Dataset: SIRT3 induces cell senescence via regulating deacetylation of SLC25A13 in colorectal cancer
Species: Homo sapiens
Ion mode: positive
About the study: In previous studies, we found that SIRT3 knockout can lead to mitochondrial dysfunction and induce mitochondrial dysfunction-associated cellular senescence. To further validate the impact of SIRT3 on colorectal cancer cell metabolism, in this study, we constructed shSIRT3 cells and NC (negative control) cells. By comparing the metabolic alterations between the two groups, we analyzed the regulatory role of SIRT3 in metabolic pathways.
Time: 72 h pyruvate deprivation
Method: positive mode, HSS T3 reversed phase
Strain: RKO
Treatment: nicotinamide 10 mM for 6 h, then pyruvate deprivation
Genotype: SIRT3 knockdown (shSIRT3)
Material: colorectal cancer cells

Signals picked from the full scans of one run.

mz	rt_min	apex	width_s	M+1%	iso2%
173.095	11.60	6.4e5	4	-	-
490.457	11.60	3.3e5	4	-	-
504.306	11.60	3.0e5	12	-	-
796.565	11.61	2.7e6	4	53	-
236.105	11.61	1.3e6	4	-	-
449.346	11.61	1.2e6	4	-	-
536.368	11.61	1.0e6	44	-	-
477.278	11.61	7.1e5	10	-	-
90.091	11.61	4.5e5	35	-	-
414.213	11.63	3.3e6	5	-	-
751.508	11.63	2.9e6	4	48	-
394.268	11.63	1.7e6	4	24	-
96.841	11.63	1.5e6	8	-	-
282.129	11.63	1.3e6	6	-	-
257.618	11.63	1.3e6	4	-	-
789.463	11.63	1.0e6	4	48	-
312.361	11.63	9.7e5	4	-	-
512.333	11.63	5.9e5	4	-	-
427.376	11.63	5.5e5	41	-	-
496.265	11.63	3.3e5	11	-	-
129.054	11.63	3.3e5	14	-	-
135.080	11.64	3.1e6	3	18	-
311.256	11.64	3.1e6	5	-	-
492.306	11.64	2.5e6	12	28	-
935.604	11.64	1.1e6	4	-	-
411.356	11.64	8.2e5	4	-	-
292.135	11.64	6.2e5	5	-	-
308.039	11.64	6.0e5	39	-	-
302.643	11.64	5.1e5	4	-	-
882.508	11.66	4.5e6	4	59	-
490.288	11.66	4.3e6	6	28	-
531.271	11.66	3.1e6	3	-	-
299.147	11.66	2.4e6	4	-	-
866.477	11.66	2.2e6	4	54	-
812.441	11.66	2.1e6	4	46	-
107.085	11.66	2.1e6	7	-	-
91.054	11.66	1.6e6	5	-	-
119.083	11.66	1.4e6	5	-	-
397.199	11.66	1.3e6	4	-	-
284.329	11.66	8.6e5	6	-	-
165.075	11.66	8.1e5	4	-	-
410.383	11.66	4.3e5	28	-	-
547.354	11.66	3.5e5	16	-	-
765.522	11.66	3.3e5	19	-	-
135.080	11.67	5.0e6	3	11	-
281.137	11.67	4.7e6	4	15	-
518.322	11.67	4.4e6	11	-	-
846.437	11.67	3.9e6	4	53	-
229.239	11.67	2.3e6	5	39	-
851.393	11.67	2.3e6	4	-	-
501.497	11.67	2.1e6	4	32	-
251.252	11.67	1.8e6	4	-	-
867.366	11.67	1.6e6	4	-	-
457.470	11.67	1.5e6	6	39	-
255.581	11.67	1.3e6	4	-	-
584.316	11.67	1.2e6	5	-	-
277.094	11.67	1.1e6	4	-	-
298.345	11.67	7.5e5	4	-	-
295.116	11.67	7.4e5	4	-	-
561.293	11.67	6.7e5	4	-	-
308.221	11.67	6.4e5	4	-	-
297.241	11.67	5.3e5	17	-	-
727.540	11.67	3.1e5	8	-	-
476.275	11.68	2.4e6	11	-	-
336.155	11.68	2.0e6	4	-	-
542.321	11.68	1.8e6	6	28	-
338.152	11.68	6.2e5	4	-	-
358.276	11.68	5.8e5	13	-	-
77.950	11.68	3.2e5	7	-	-
307.788	11.70	7.6e5	8	-	-
594.317	11.70	6.2e5	3	-	-
365.297	11.70	3.8e5	12	-	-
238.034	11.71	2.6e6	5	-	-
231.151	11.71	2.4e6	5	-	-
270.147	11.71	1.2e6	4	-	-
111.522	11.71	9.0e5	11	-	-
580.338	11.71	8.3e5	4	-	-
491.228	11.71	7.2e5	4	-	-
546.318	11.71	5.4e5	5	-	-
496.326	11.73	3.8e6	5	-	-
173.095	11.73	2.7e6	5	-	-
256.226	11.73	2.5e6	6	17	-
195.137	11.73	1.8e6	5	-	-
110.522	11.73	1.4e6	9	-	-
213.147	11.73	7.3e5	4	-	-
504.306	11.73	4.7e5	7	-	-
519.325	11.74	1.2e6	12	-	-
283.241	11.74	8.3e5	4	-	-
301.251	11.74	5.8e5	4	-	-
331.283	11.74	3.9e5	75	-	-
538.441	11.76	1.8e6	5	-	-
512.332	11.76	8.8e5	5	-	-
506.322	11.76	7.2e5	8	-	-
496.265	11.76	3.1e5	12	-	-
398.433	11.77	1.8e6	4	-	-
236.163	11.77	1.5e6	4	-	-
434.264	11.77	6.9e5	4	-	-
893.242	11.77	4.7e5	10	-	-
97.040	11.77	3.1e5	94	-	-
84.508	11.79	3.5e6	32	-	-
474.257	11.79	1.8e6	6	26	-
410.264	11.79	1.5e6	6	-	-
253.600	11.79	7.7e5	5	-	-
560.333	11.79	6.6e5	4	-	-
274.114	11.79	4.9e5	5	-	-
537.372	11.79	3.4e5	8	-	-
163.990	11.79	3.4e5	8	-	-
142.086	11.79	3.2e5	7	-	-
98.512	11.80	3.5e6	245	-	-
352.319	11.80	3.0e6	9	24	-
288.252	11.80	2.7e6	4	-	-
89.507	11.80	1.9e6	16	-	-
110.522	11.80	1.6e6	8	-	-
227.199	11.80	8.2e5	4	-	-
509.377	11.80	5.8e5	30	-	-
334.309	11.80	5.0e5	6	-	-
152.994	11.80	4.8e5	24	-	-
386.324	11.80	4.7e5	9	-	-
399.762	11.80	4.4e5	7	-	-
393.738	11.80	3.1e5	8	-	-
676.488	11.82	1.5e6	56	-	-
288.768	11.82	1.3e6	4	-	-
278.246	11.82	6.5e5	8	-	-
249.184	11.82	6.5e5	4	-	-
209.189	11.82	6.4e5	8	-	-
105.042	11.82	4.2e5	10	-	-
224.883	11.82	3.7e5	6	-	-
230.210	11.82	3.6e5	5	-	-
234.161	11.83	1.8e6	5	-	-
385.272	11.83	6.7e5	5	-	-
236.158	11.83	6.6e5	4	-	-
394.276	11.83	4.6e5	5	-	-
290.193	11.83	4.3e5	6	-	-
753.521	11.83	4.2e5	34	-	-
387.045	11.83	3.7e5	6	-	-
316.809	11.83	3.6e5	7	-	-
385.048	11.83	3.5e5	5	-	-
508.374	11.85	1.5e6	35	-	-
211.208	11.85	6.9e5	20	-	-
138.995	11.85	4.3e5	13	-	-
674.472	11.85	3.4e5	16	-	-
95.024	11.85	3.1e5	17	-	-
274.624	11.86	3.8e6	7	25	-
987.635	11.86	1.8e6	5	59	20
324.324	11.86	1.2e6	23	33	-
532.277	11.86	1.0e6	5	-	-
182.008	11.86	8.8e5	5	-	-
521.281	11.86	6.8e5	4	53	-
265.267	11.86	6.7e5	5	-	-
130.521	11.86	4.2e5	21	-	-
123.579	11.86	4.0e5	5	-	-
127.050	11.86	3.5e5	21	-	-
156.065	11.86	3.4e5	14	-	-
572.366	11.86	3.1e5	6	-	-
316.307	11.88	8.3e5	19	-	-
252.740	11.88	6.7e5	4	-	-
634.331	11.88	6.6e5	10	-	-
610.331	11.88	6.0e5	12	-	-
295.137	11.88	5.5e5	6	-	-
219.173	11.88	4.8e5	5	-	-
330.272	11.88	3.8e5	8	-	-
485.502	11.89	4.8e6	6	35	-
361.272	11.89	1.6e6	4	-	-
337.272	11.89	1.1e6	5	-	-
108.081	11.91	3.3e6	41	-	-
551.387	11.91	2.0e6	22	-	-
400.278	11.91	1.5e6	5	-	-
300.270	11.91	1.3e6	6	-	-
476.311	11.91	7.0e5	14	-	-
748.548	11.91	5.0e5	11	-	-
536.405	11.91	4.5e5	30	-	-
253.215	11.91	3.0e5	24	-	-
244.226	11.92	1.7e6	5	-	-
267.763	11.92	8.4e5	3	-	-
548.272	11.92	7.7e5	4	-	-
346.272	11.92	4.1e5	5	-	-
290.608	11.92	3.6e5	9	-	-
84.507	11.94	4.2e6	33	-	-
84.507	11.94	2.4e6	5	-	-
454.327	11.94	1.4e6	8	-	-
109.022	11.94	1.4e6	35	-	-
294.768	11.94	1.4e6	4	-	-
440.275	11.94	1.1e6	5	-	-
725.553	11.94	3.8e5	43	-	-
129.127	11.95	6.9e5	5	-	-
498.353	11.95	5.4e5	6	-	-
363.210	11.95	4.4e5	13	-	-
170.096	11.97	3.1e6	4	-	-
322.189	11.97	6.1e5	5	-	-
510.353	11.97	5.7e5	5	-	-
546.343	11.97	5.0e5	4	-	-
378.241	11.97	4.9e5	12	-	-
566.318	11.97	4.9e5	4	-	-
376.218	11.97	4.4e5	9	-	-
112.039	11.97	3.1e5	8	-	-
407.383	11.98	3.1e6	4	-	-
524.272	11.98	1.4e6	4	-	-
436.280	11.98	7.4e5	10	-	-
578.415	11.98	6.4e5	29	-	-
269.173	11.98	6.0e5	4	-	-
312.324	11.98	5.6e5	25	-	-
277.215	11.98	5.5e5	6	-	-
760.508	11.98	5.3e5	12	-	-
85.065	11.98	3.1e5	12	-	-
195.101	12.00	1.3e6	4	-	-
542.319	12.00	1.2e6	6	-	-
227.199	12.00	1.1e6	5	-	-
500.272	12.00	1.1e6	5	-	-
278.608	12.00	8.3e5	7	-	-
434.880	12.00	8.1e5	4	-	-
209.189	12.00	5.4e5	4	-	-
266.608	12.00	5.3e5	3	-	-
453.315	12.00	4.1e5	17	-	-
79.841	12.00	4.1e5	13	-	-
674.507	12.00	3.9e5	5	-	-
466.291	12.01	3.9e6	5	-	-
430.886	12.01	1.9e6	5	-	-
309.773	12.01	9.5e5	3	-	-
428.889	12.01	8.6e5	4	-	-
330.244	12.01	5.7e5	5	-	-
590.318	12.01	4.2e5	5	-	-
89.060	12.01	4.0e5	9	-	-
299.256	12.03	1.0e6	5	-	-
178.068	12.03	7.9e5	5	-	-
281.246	12.03	5.0e5	7	-	-
399.356	12.04	1.3e6	5	-	-
414.355	12.04	5.0e5	4	-	-
223.987	12.06	2.3e6	12	-	-
368.423	12.06	7.6e5	7	-	-
510.485	12.06	5.7e5	4	-	-
420.761	12.06	5.1e5	34	-	-
130.533	12.06	5.1e5	20	-	-
178.990	12.06	3.9e5	10	-	-
828.546	12.06	3.4e5	21	-	-
110.522	12.07	1.7e6	13	-	-
205.016	12.07	1.7e6	25	-	-
690.410	12.07	9.7e5	4	47	-
566.319	12.07	4.8e5	4	-	-
723.537	12.07	3.5e5	34	-	-
452.311	12.09	1.6e6	18	-	-
407.754	12.09	1.2e6	18	78	-
158.153	12.09	7.3e5	11	-	-
330.803	12.09	6.8e5	5	-	-
330.305	12.10	8.8e5	8	-	-
530.321	12.10	5.3e5	24	-	-
529.309	12.12	1.9e6	5	-	-
370.329	12.12	9.3e5	4	-	-
465.343	12.12	5.2e5	8	-	-
149.023	12.13	4.3e6	10	-	-
279.158	12.13	2.4e6	6	19	-
392.252	12.13	2.3e6	4	-	-
132.531	12.13	1.2e6	16	-	-
401.339	12.13	9.5e5	10	-	-
121.023	12.13	7.0e5	17	-	-
673.524	12.13	6.7e5	11	-	-
196.016	12.13	6.7e5	11	-	-
811.662	12.13	3.5e5	10	-	-
263.235	12.13	3.1e5	4	-	-
257.270	12.14	5.2e6	6	36	-
131.533	12.14	2.8e6	19	-	-
280.262	12.14	2.6e6	5	20	-
89.507	12.14	1.6e6	20	-	-
454.314	12.14	1.3e6	3	-	-
513.533	12.14	1.2e6	6	-	-
111.522	12.14	1.2e6	13	-	-
366.305	12.14	1.2e6	9	-	-
156.990	12.14	1.2e6	11	-	-
273.763	12.14	1.1e6	5	-	-
113.017	12.14	1.0e6	11	-	-
279.763	12.14	7.9e5	4	-	-
813.679	12.14	7.3e5	12	-	-
311.293	12.14	7.1e5	10	-	-
91.505	12.14	7.1e5	9	-	-
111.519	12.14	7.0e5	16	-	-
183.009	12.14	5.8e5	10	-	-
819.604	12.14	5.3e5	17	-	-
739.506	12.14	5.2e5	14	-	-
98.014	12.14	5.2e5	14	-	-
186.980	12.14	4.0e5	4	-	-
272.199	12.16	4.9e6	3	-	-
702.504	12.16	4.4e6	33	-	-
756.549	12.16	4.3e6	39	50	-
329.268	12.16	4.3e6	16	47	-
255.230	12.16	3.3e6	6	18	-
736.572	12.16	3.3e6	38	-	-
184.072	12.16	3.1e6	26	-	-
837.542	12.16	2.9e6	15	-	-
772.616	12.16	2.0e6	16	58	-
833.584	12.16	2.0e6	28	83	-
729.586	12.16	1.9e6	15	-	-
357.299	12.16	1.9e6	13	-	-
776.578	12.16	1.8e6	39	-	-
338.274	12.16	1.7e6	16	-	-
96.841	12.16	1.7e6	11	-	-
751.540	12.16	1.7e6	13	-	-
790.533	12.16	1.7e6	13	50	-
141.983	12.16	1.6e6	13	-	-
356.291	12.16	1.4e6	14	-	-
717.521	12.16	1.4e6	18	-	-
747.604	12.16	1.4e6	40	-	-
732.604	12.16	1.2e6	13	-	-
764.518	12.16	1.2e6	17	-	-
542.319	12.16	1.1e6	8	-	-
81.618	12.16	1.0e6	28	-	-
764.554	12.16	9.0e5	19	-	-
237.220	12.16	8.1e5	9	-	-
77.950	12.16	6.7e5	28	-	-
350.304	12.16	6.5e5	4	-	-
743.536	12.16	6.3e5	15	-	-
495.361	12.16	6.1e5	4	-	-
99.512	12.16	6.0e5	15	-	-
336.778	12.16	5.7e5	11	-	-
577.515	12.16	5.7e5	17	-	-
729.556	12.16	5.5e5	14	62	-
674.507	12.16	5.3e5	11	-	-
270.278	12.16	5.1e5	9	-	-
760.672	12.16	4.6e5	25	-	-
732.578	12.16	4.5e5	27	-	-
112.519	12.16	4.3e5	18	-	-
77.949	12.16	3.8e5	20	-	-
81.170	12.16	3.2e5	29	-	-
78.503	12.16	3.2e5	10	-	-
728.518	12.17	4.8e6	42	-	-
763.590	12.17	4.6e6	19	14	-
785.584	12.17	3.3e6	37	-	-
810.595	12.17	3.1e6	27	53	-
804.549	12.17	3.0e6	30	58	-
716.554	12.17	2.7e6	38	-	-
87.399	12.17	2.7e6	30	-	-
769.589	12.17	2.3e6	32	-	-
87.397	12.17	1.5e6	30	-	-
726.537	12.17	1.5e6	16	46	-
689.555	12.17	1.1e6	14	-	-
774.535	12.17	1.1e6	14	-	-
700.523	12.17	9.1e5	19	-	-
78.174	12.17	8.9e5	25	-	-
774.592	12.17	8.8e5	18	-	-
771.603	12.17	7.6e5	37	-	-
84.284	12.17	7.2e5	39	-	-
84.731	12.17	7.1e5	29	-	-
79.841	12.17	6.4e5	16	-	-
158.985	12.17	5.7e5	11	-	-
816.642	12.17	5.6e5	17	-	-
536.425	12.17	5.3e5	7	-	-
209.012	12.17	4.4e5	18	-	-
153.993	12.17	4.4e5	11	-	-
84.283	12.17	4.2e5	27	-	-
78.285	12.17	3.5e5	9	-	-
816.582	12.17	3.3e5	19	-	-
724.523	12.19	4.5e6	19	-	-
586.332	12.19	2.1e6	4	-	-
120.025	12.19	1.6e6	13	-	-
812.539	12.19	1.1e6	15	-	-
738.502	12.19	8.9e5	17	-	-
790.569	12.19	7.4e5	21	60	-
366.806	12.19	7.3e5	9	-	-
81.392	12.19	6.2e5	30	-	-
425.371	12.19	6.2e5	4	-	-
706.569	12.19	5.9e5	16	-	-
712.487	12.19	4.5e5	11	-	-
647.508	12.19	3.4e5	16	-	-
836.539	12.20	5.0e6	15	-	-
351.783	12.20	2.9e6	13	-	-
752.553	12.20	2.7e6	16	-	-
778.533	12.20	2.2e6	34	48	-
313.272	12.20	1.8e6	6	-	-
424.280	12.20	1.8e6	5	-	-
794.563	12.20	1.4e6	16	54	-
692.518	12.20	9.5e5	13	-	-
726.501	12.20	8.3e5	31	55	-
336.276	12.20	7.8e5	14	-	-
436.353	12.20	7.6e5	12	-	-
737.576	12.20	6.9e5	14	-	-
407.344	12.20	5.8e5	13	-	-
777.553	12.20	5.7e5	6	-	-
78.173	12.20	4.8e5	16	-	-
688.487	12.20	4.4e5	24	-	-
664.523	12.20	3.9e5	19	-	-
538.384	12.20	3.7e5	6	-	-
754.562	12.20	3.4e5	20	-	-
808.578	12.22	5.2e6	32	-	-
772.580	12.22	4.6e6	28	-	-
768.585	12.22	4.5e6	36	-	-
692.555	12.22	4.2e6	39	43	11
747.568	12.22	3.8e6	32	35	11
832.580	12.22	3.6e6	32	-	-
731.538	12.22	3.5e6	39	-	-
84.620	12.22	3.3e6	28	-	-
731.602	12.22	2.9e6	40	-	-
705.580	12.22	2.8e6	22	23	-
740.517	12.22	2.4e6	22	48	-
612.347	12.22	2.4e6	4	40	-
678.503	12.22	2.4e6	21	50	17
729.522	12.22	2.3e6	30	-	-
770.599	12.22	2.1e6	29	-	-
703.509	12.22	2.0e6	35	-	-
792.585	12.22	1.8e6	32	-	-
84.618	12.22	1.8e6	29	-	-
742.570	12.22	1.7e6	12	-	-
792.547	12.22	1.6e6	16	43	-
